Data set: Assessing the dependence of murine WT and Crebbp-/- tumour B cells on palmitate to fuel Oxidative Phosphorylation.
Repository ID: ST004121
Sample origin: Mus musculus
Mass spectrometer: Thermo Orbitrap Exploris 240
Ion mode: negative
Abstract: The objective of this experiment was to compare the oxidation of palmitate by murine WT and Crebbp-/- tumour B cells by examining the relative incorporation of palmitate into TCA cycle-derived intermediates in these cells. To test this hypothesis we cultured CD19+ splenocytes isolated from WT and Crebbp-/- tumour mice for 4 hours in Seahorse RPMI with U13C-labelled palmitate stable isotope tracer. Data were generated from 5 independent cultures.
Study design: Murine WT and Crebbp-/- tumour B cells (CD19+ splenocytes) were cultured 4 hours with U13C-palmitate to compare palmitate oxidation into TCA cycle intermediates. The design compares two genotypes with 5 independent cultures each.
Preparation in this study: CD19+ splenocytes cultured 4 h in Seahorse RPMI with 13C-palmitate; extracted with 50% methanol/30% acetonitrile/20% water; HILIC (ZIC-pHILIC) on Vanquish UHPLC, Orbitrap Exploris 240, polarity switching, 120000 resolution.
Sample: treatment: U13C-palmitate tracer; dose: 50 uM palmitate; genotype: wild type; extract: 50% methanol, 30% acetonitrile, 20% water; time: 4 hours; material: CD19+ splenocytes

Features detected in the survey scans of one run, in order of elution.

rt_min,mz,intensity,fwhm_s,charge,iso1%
10.61,178.884,1.2e5,5,-,-
10.61,352.849,1.2e5,5,-,-
10.61,275.872,1.2e5,5,-,-
10.61,316.888,4.5e4,51,-,-
10.61,189.040,4.1e4,23,-,-
10.62,74.025,1.5e5,8,-,-
10.66,154.966,1.1e5,22,-,-
10.66,527.958,8.9e4,92,-,-
10.67,604.070,3.9e4,9,-,-
10.69,175.025,5.9e4,12,-,-
10.72,192.911,2.6e5,4,-,-
10.72,273.883,2.6e5,4,-,-
10.72,350.860,2.5e5,4,-,-
10.72,117.929,2.3e5,5,-,-
10.72,74.025,1.6e5,6,-,-
10.72,196.903,1.1e5,5,-,-
10.75,176.936,5.5e5,14,-,-
10.77,74.025,1.5e5,4,-,-
10.77,195.992,3.4e4,19,-,-
10.77,270.935,3.2e4,65,-,-
10.80,195.906,4.9e5,5,-,-
10.80,192.911,1.9e5,4,-,-
10.80,350.860,1.5e5,5,-,-
10.80,273.883,1.5e5,4,-,-
10.80,247.938,3.6e4,8,-,-
10.82,117.929,3.5e5,4,-,-
10.82,250.942,4.9e4,9,-,-
10.82,519.145,4.6e4,49,-,-
10.83,74.025,1.7e5,5,-,-
10.83,98.967,1.1e5,281,-,-
10.83,328.920,7.8e4,8,-,-
10.83,324.914,6.9e4,9,-,-
10.83,246.936,5.9e4,8,-,-
10.83,248.939,5.9e4,8,-,-
10.85,149.009,8.8e4,103,-,-
10.85,326.916,8.0e4,8,-,-
10.85,442.017,7.2e4,34,-,-
10.85,325.916,3.8e4,8,-,-
10.85,331.901,3.5e4,43,-,-
10.85,238.898,3.5e4,104,-,-
